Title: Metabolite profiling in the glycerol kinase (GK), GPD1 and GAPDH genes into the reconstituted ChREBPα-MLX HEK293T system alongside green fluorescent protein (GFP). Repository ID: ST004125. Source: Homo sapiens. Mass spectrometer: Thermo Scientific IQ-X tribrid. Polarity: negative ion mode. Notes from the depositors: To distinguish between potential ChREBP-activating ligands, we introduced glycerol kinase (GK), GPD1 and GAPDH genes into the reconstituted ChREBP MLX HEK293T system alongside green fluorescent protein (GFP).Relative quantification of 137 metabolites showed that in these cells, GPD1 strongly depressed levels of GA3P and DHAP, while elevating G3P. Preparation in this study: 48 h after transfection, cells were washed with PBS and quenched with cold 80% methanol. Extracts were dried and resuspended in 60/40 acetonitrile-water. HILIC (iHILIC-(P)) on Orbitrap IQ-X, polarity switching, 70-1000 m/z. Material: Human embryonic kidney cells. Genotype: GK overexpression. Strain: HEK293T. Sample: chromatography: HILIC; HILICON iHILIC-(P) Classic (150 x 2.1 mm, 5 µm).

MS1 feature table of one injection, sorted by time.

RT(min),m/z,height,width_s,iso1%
6.58,139.897,1.7e4,30,-
6.58,172.061,1.5e4,20,-
6.61,177.040,1.6e5,7,-
6.61,195.055,1.1e5,7,-
6.61,195.059,9.7e4,7,-
6.61,131.046,9.3e4,15,-
6.61,195.061,9.1e4,7,-
6.61,271.103,5.3e4,7,-
6.61,219.027,3.4e4,9,-
6.61,199.001,2.2e4,6,-
6.63,250.093,1.5e5,7,-
6.63,159.066,7.7e4,9,-
6.63,398.098,7.5e4,6,-
6.63,216.051,7.2e4,14,-
6.63,181.075,5.8e4,10,-
6.63,261.055,4.9e4,7,-
6.63,163.061,4.8e4,7,-
6.63,164.038,3.8e4,6,-
6.63,111.009,3.4e4,20,-
6.63,114.061,2.6e4,18,-
6.63,96.977,2.4e4,7,-
6.63,95.061,1.9e4,6,-
6.63,206.103,1.7e4,6,-
6.63,218.078,1.6e4,9,-
6.63,151.061,1.4e4,24,-
6.66,211.001,1.7e5,6,-
6.66,290.088,1.5e5,6,10
6.66,236.077,3.7e4,6,-
6.66,369.084,2.1e4,6,-
6.66,484.148,1.7e4,6,-
6.66,236.114,1.7e4,6,-
6.66,504.157,1.6e4,6,-
6.66,98.061,1.5e4,9,-
6.68,355.105,1.4e5,6,13
6.68,617.204,8.9e4,6,-
6.68,445.157,4.1e4,8,-
6.68,170.046,3.9e4,8,-
6.68,354.109,3.8e4,6,-
6.68,470.168,2.9e4,8,-
6.68,127.040,1.8e4,11,-
6.68,144.103,1.6e4,9,-
6.68,366.121,1.4e4,9,-
6.68,346.054,1.3e4,8,-
6.71,320.092,1.4e5,8,12
6.71,498.163,6.3e4,8,-
6.71,270.812,5.0e4,63,-
6.71,143.071,3.4e4,14,-
6.71,201.040,3.1e4,8,-
6.71,295.807,1.9e4,53,-
6.71,127.051,1.9e4,23,-
6.71,279.011,1.9e4,5,-
6.71,497.167,1.6e4,6,-
6.71,279.048,1.6e4,8,-
6.71,251.070,1.4e4,12,-
6.71,195.811,1.4e4,9,-
6.73,321.049,9.6e4,8,12
6.73,230.013,8.4e4,6,-
6.73,253.093,5.3e4,8,-
6.73,369.098,3.6e4,6,18
6.73,281.027,3.4e4,9,-
6.73,202.083,3.2e4,8,-
6.73,417.108,1.4e4,6,-
6.76,234.044,1.3e5,6,8
6.76,175.061,1.2e5,8,8
6.76,200.056,1.0e5,8,-
6.76,161.057,8.8e4,8,-
6.76,174.023,5.3e4,6,17
6.76,140.035,4.0e4,8,-
6.76,248.023,2.9e4,6,-
6.76,289.069,2.6e4,8,-
6.76,217.083,2.3e4,12,-
6.76,191.056,2.2e4,12,-
6.76,259.093,2.1e4,6,-
6.76,199.072,1.9e4,8,-
6.76,358.125,1.6e4,14,-
6.76,170.833,1.6e4,9,-
6.76,429.142,1.3e4,9,-
6.76,472.130,1.3e4,8,-
6.78,126.905,1.3e5,21,-
6.78,173.093,1.3e5,6,-
6.78,116.959,5.5e4,20,-
6.78,208.934,4.4e4,9,-
6.78,327.086,2.7e4,8,-
6.78,210.931,2.0e4,8,-
6.78,194.906,1.9e4,8,-
6.78,100.985,1.3e4,18,-
6.81,205.071,2.0e5,14,8
6.81,231.098,1.6e5,8,10
6.81,161.045,1.4e5,12,-
6.81,267.065,9.3e4,9,7
6.81,166.054,5.3e4,20,-
6.81,281.081,4.9e4,8,16
6.81,248.973,4.8e4,23,-
6.81,275.054,4.4e4,9,-
6.81,162.023,3.9e4,8,-
6.81,172.958,3.3e4,12,-
6.81,194.046,3.2e4,8,-
6.81,140.996,3.2e4,20,-
6.81,117.056,3.1e4,9,-
6.81,223.025,3.0e4,8,-
6.81,170.997,2.0e4,11,-
6.81,156.066,2.0e4,17,-
6.81,330.061,2.0e4,8,-
6.81,318.042,1.9e4,9,-
6.81,193.035,1.6e4,6,-
6.84,399.095,9.6e4,6,-
6.84,115.040,7.3e4,8,-
6.84,129.019,7.3e4,6,-
6.84,275.088,7.0e4,6,-
6.84,203.056,5.9e4,9,-
6.84,265.148,5.5e4,14,-
6.84,486.109,5.4e4,6,-
6.84,264.054,4.3e4,8,-
6.84,443.121,3.7e4,6,-
6.84,206.049,3.4e4,6,-
6.84,85.029,3.2e4,9,-
6.84,229.083,3.0e4,12,-
6.84,299.024,2.5e4,8,-
6.84,377.002,1.6e4,6,-
6.84,187.072,1.5e4,6,-
6.84,214.072,1.4e4,12,-
6.84,238.075,1.4e4,9,-
6.84,275.944,1.3e4,6,-
6.86,382.104,1.1e5,6,-
6.86,369.121,3.0e4,14,12
6.86,470.114,2.6e4,6,-
6.86,258.062,2.2e4,6,-
6.86,319.934,2.0e4,8,-
6.86,292.104,1.6e4,9,-
6.89,407.080,7.7e4,6,-
6.89,572.079,3.6e4,8,-
6.89,245.078,2.9e4,9,-
6.91,125.007,1.6e5,11,-
6.91,286.978,1.0e5,12,-
6.91,88.040,8.5e4,29,-
6.91,271.004,6.4e4,12,-
6.91,106.981,3.8e4,9,-
6.91,81.953,3.3e4,9,-
6.91,999.109,2.7e4,5,-
6.91,364.092,2.6e4,12,-
6.91,111.947,1.6e4,8,-
6.91,196.028,1.6e4,8,-
6.91,335.095,1.5e4,12,-
6.91,263.070,1.3e4,9,-
6.94,307.060,5.8e4,9,11
6.94,304.071,3.8e4,12,13
6.94,537.007,3.3e4,11,15
6.94,374.037,1.8e4,8,-
6.94,124.373,1.6e4,9,-
6.94,123.643,1.3e4,9,-
6.94,787.036,1.3e4,11,-
6.96,378.097,6.4e4,11,-
6.96,241.012,4.0e4,9,-
6.96,503.112,3.1e4,9,-
6.96,418.096,1.4e4,9,-
6.96,366.026,1.3e4,8,-
6.99,125.004,5.7e4,11,-
6.99,305.104,3.7e4,9,-
6.99,324.087,1.9e4,7,-
7.01,322.095,1.3e5,7,11
7.01,306.100,1.3e5,9,11
7.01,72.009,1.1e5,7,-
7.01,245.095,4.7e4,7,-
7.01,321.098,3.2e4,7,-
7.01,250.039,1.7e4,7,-
7.04,382.104,1.5e5,8,-
7.04,267.065,8.9e4,7,-
7.04,399.095,6.9e4,6,-
7.04,129.019,6.2e4,9,-
7.04,159.030,4.4e4,8,-
7.04,119.048,4.1e4,9,-
7.04,508.128,3.3e4,8,-
7.04,297.076,2.8e4,9,-
7.04,160.061,2.5e4,26,-
7.04,299.025,2.3e4,9,-
7.04,234.044,2.1e4,8,-
7.04,188.056,1.9e4,9,-
7.04,247.093,1.8e4,7,-
7.04,221.066,1.3e4,27,-
7.04,281.021,1.2e4,9,-
7.06,383.114,7.1e4,8,28
7.06,250.093,6.6e4,8,10
7.06,413.110,4.9e4,6,-
7.06,427.126,3.5e4,24,20
7.06,328.125,1.9e4,8,-
7.06,202.035,1.6e4,12,-
7.09,245.043,1.5e5,8,7
7.09,397.116,1.3e5,8,16
7.09,263.016,3.9e4,11,-
7.09,396.119,3.3e4,8,-
7.09,145.014,3.2e4,9,-
7.09,287.037,2.5e4,12,-
7.09,209.066,2.3e4,9,-
7.09,232.082,2.0e4,8,-
7.09,194.049,1.8e4,9,-
7.09,219.026,1.6e4,9,-
7.09,193.035,1.4e4,15,-
7.11,220.028,1.1e5,8,6
7.11,202.018,8.3e4,9,-
7.11,243.027,4.8e4,9,-
7.11,120.012,4.6e4,9,-
7.11,204.033,3.7e4,8,-
7.11,188.067,3.2e4,8,-
7.11,189.040,2.4e4,20,-
7.11,186.041,2.3e4,9,-
7.11,196.072,1.3e4,9,-
7.14,143.035,1.4e5,24,-
7.14,366.109,1.2e5,12,-
7.14,200.056,1.1e5,8,8
7.14,85.029,8.7e4,14,-
7.14,197.056,6.5e4,15,10
7.14,175.061,5.5e4,8,-
7.14,115.040,4.6e4,42,-
7.14,166.054,4.3e4,20,-
7.14,95.014,3.8e4,14,-
7.14,316.115,3.2e4,9,-
7.14,94.982,2.6e4,9,-
7.14,116.928,2.5e4,20,-
7.14,170.997,2.3e4,21,-
7.14,376.136,2.1e4,8,-
7.14,83.014,1.8e4,17,-
7.14,215.056,1.6e4,21,-
7.14,361.007,1.6e4,11,-
7.14,293.010,1.6e4,9,-
7.16,237.055,1.0e5,9,-
7.16,265.148,7.9e4,21,13
7.16,267.072,7.8e4,9,-
7.16,547.169,4.2e4,11,22
7.16,311.099,2.6e4,6,-
7.16,283.030,2.5e4,14,-
7.16,194.906,1.7e4,20,-
7.16,153.067,1.6e4,14,-
7.16,263.070,1.4e4,6,-
7.16,436.112,1.3e4,9,-
7.19,432.129,1.3e5,9,14
7.19,217.083,6.3e4,12,-
7.19,495.164,5.4e4,8,18
7.19,119.035,4.8e4,20,-
7.19,305.064,3.7e4,8,-
7.19,403.555,3.6e4,8,32
7.19,172.958,3.1e4,21,-
7.19,269.088,3.0e4,15,-
7.19,808.118,3.0e4,8,-
7.19,278.981,2.8e4,12,-
7.19,578.187,2.7e4,6,-
7.19,181.014,2.0e4,9,-
7.19,222.062,1.9e4,14,-
7.19,305.099,1.7e4,15,-
7.19,458.114,1.6e4,5,-
7.19,324.123,1.3e4,6,-
7.19,277.033,1.2e4,11,-
7.22,202.072,6.8e4,9,-
7.22,348.106,6.7e4,6,-
7.22,259.057,6.3e4,9,-
7.22,180.087,3.8e4,8,-
7.22,424.126,3.5e4,8,-
7.22,369.121,3.4e4,20,-
7.22,310.114,3.3e4,9,-
7.22,361.092,2.1e4,8,-
7.22,125.024,1.9e4,27,-
7.22,416.141,1.7e4,8,-
7.22,379.105,1.5e4,8,-
7.22,494.167,1.5e4,6,-
7.22,143.082,1.4e4,6,-
7.22,211.001,1.3e4,15,-
7.24,594.182,8.5e4,6,24
7.24,275.088,5.5e4,11,-
7.24,192.087,4.1e4,11,-
7.24,473.162,2.4e4,8,-
7.24,474.109,2.3e4,6,-
7.24,320.092,2.2e4,11,-
7.24,246.020,1.3e4,6,-
7.27,117.019,1.2e5,10,-
7.27,256.076,7.2e4,7,-
7.27,324.087,5.4e4,9,-
7.27,286.075,3.0e4,7,-
7.29,573.127,1.2e5,7,26
7.29,249.055,9.5e4,15,-
7.29,151.013,8.1e4,9,-
7.29,73.029,6.5e4,9,-
7.29,116.959,5.7e4,18,-
7.29,303.032,4.5e4,9,-
7.29,248.023,2.9e4,7,-
7.29,611.083,2.9e4,6,-
7.29,71.516,2.7e4,9,-
7.29,96.045,1.6e4,12,-
7.29,103.999,1.5e4,20,-
7.29,344.110,1.5e4,7,-
7.29,203.104,1.3e4,7,-
7.32,147.030,1.8e5,25,6
7.32,135.030,1.4e5,7,-
7.32,134.895,1.4e5,9,-
7.32,126.905,1.3e5,26,-
7.32,250.093,1.2e5,6,-
7.32,181.072,1.2e5,18,-
7.32,102.020,1.1e5,22,-
7.32,266.088,1.1e5,7,-
7.32,275.054,8.1e4,6,-
7.32,191.020,8.1e4,21,8
7.32,237.124,7.6e4,9,8
7.32,121.029,7.4e4,38,-
7.32,165.019,7.2e4,21,21
7.32,282.065,7.0e4,9,-
7.32,75.009,6.5e4,29,-
7.32,137.036,5.3e4,10,-
7.32,218.103,4.9e4,7,-
7.32,347.075,4.7e4,15,-
7.32,136.892,4.3e4,10,-
7.32,111.020,3.9e4,38,-
7.32,280.103,3.9e4,24,-
7.32,89.021,3.7e4,9,-
7.32,208.934,3.6e4,6,-
7.32,249.109,3.3e4,7,-
7.32,71.515,3.3e4,9,-
7.32,155.059,3.2e4,10,-
7.32,308.099,3.2e4,18,-
7.32,149.045,3.2e4,15,-
7.32,247.039,2.9e4,7,-
7.32,132.868,2.9e4,13,-
7.32,111.009,2.8e4,16,-
7.32,203.056,2.6e4,9,-
7.32,277.051,2.5e4,7,-
7.32,140.072,2.5e4,21,-
7.32,119.976,2.3e4,18,-
7.32,101.061,2.3e4,20,-
7.32,268.104,2.2e4,6,-
7.32,385.116,2.2e4,10,-
7.32,190.072,2.1e4,12,-
7.32,411.074,2.1e4,7,-
7.32,205.072,2.1e4,7,-
7.32,131.091,2.1e4,46,-
7.32,134.865,2.1e4,15,-
7.32,136.052,2.1e4,10,-
7.32,116.900,2.0e4,15,-
7.32,343.091,2.0e4,7,-
7.32,176.044,1.9e4,6,-
7.32,100.986,1.8e4,10,-
7.32,201.040,1.8e4,17,-
7.32,192.018,1.8e4,6,-
7.32,390.034,1.7e4,4,-
7.32,192.034,1.6e4,10,-
7.32,210.931,1.4e4,6,-
7.32,238.108,1.3e4,7,-
7.32,324.016,1.3e4,7,-
7.32,218.013,1.2e4,7,-
7.34,93.046,3.3e4,9,-
7.34,88.046,2.8e4,10,-
7.34,227.067,2.0e4,7,-
7.34,265.019,2.0e4,7,-
7.34,84.045,2.0e4,15,-
7.34,110.072,2.0e4,9,-
7.34,323.087,1.7e4,6,-
7.34,307.033,1.7e4,9,-
7.34,291.083,1.6e4,7,-
7.34,365.051,1.5e4,7,-
7.37,162.023,8.6e4,9,-
7.37,185.057,5.2e4,7,-
7.37,245.125,2.6e4,7,-
7.37,152.044,2.6e4,10,-
7.37,391.147,2.1e4,6,-
7.37,241.012,1.8e4,9,-
7.37,310.125,1.7e4,7,-
7.39,331.555,1.8e5,7,28
7.39,299.087,1.8e5,6,-
7.39,166.039,1.7e5,6,-
7.39,200.056,1.3e5,9,12
7.39,392.201,1.3e5,6,-
7.39,283.113,9.4e4,6,-
7.39,131.059,8.0e4,9,-
7.39,87.045,6.6e4,9,-
7.39,245.078,5.7e4,12,-
7.39,260.023,5.4e4,9,-
7.39,97.028,5.3e4,7,-
7.39,168.036,5.2e4,6,-
7.39,921.219,4.6e4,7,-
7.39,168.018,4.4e4,10,-
7.39,158.057,4.0e4,9,-
7.39,203.067,3.8e4,7,-
7.39,73.791,3.5e4,9,-
7.39,174.077,3.4e4,10,-
7.39,117.056,2.9e4,10,-
7.39,543.163,2.4e4,6,-
7.39,73.792,2.4e4,9,-
7.39,171.066,2.3e4,10,-
7.39,177.040,2.2e4,15,-
7.39,105.019,2.0e4,38,-
7.39,239.140,1.7e4,25,-
7.39,87.822,1.4e4,10,-
7.39,442.168,1.4e4,6,-
7.39,295.093,1.3e4,16,-
7.39,341.150,1.3e4,7,-
7.41,649.303,1.5e5,6,-
7.41,376.101,1.3e5,9,12
7.41,411.165,5.2e4,7,18
7.41,345.143,4.6e4,9,-
7.41,554.210,3.9e4,6,-
7.41,114.067,1.3e4,7,-
7.44,644.267,1.5e5,6,20
7.44,775.336,1.2e5,6,-
7.44,346.127,8.7e4,7,-
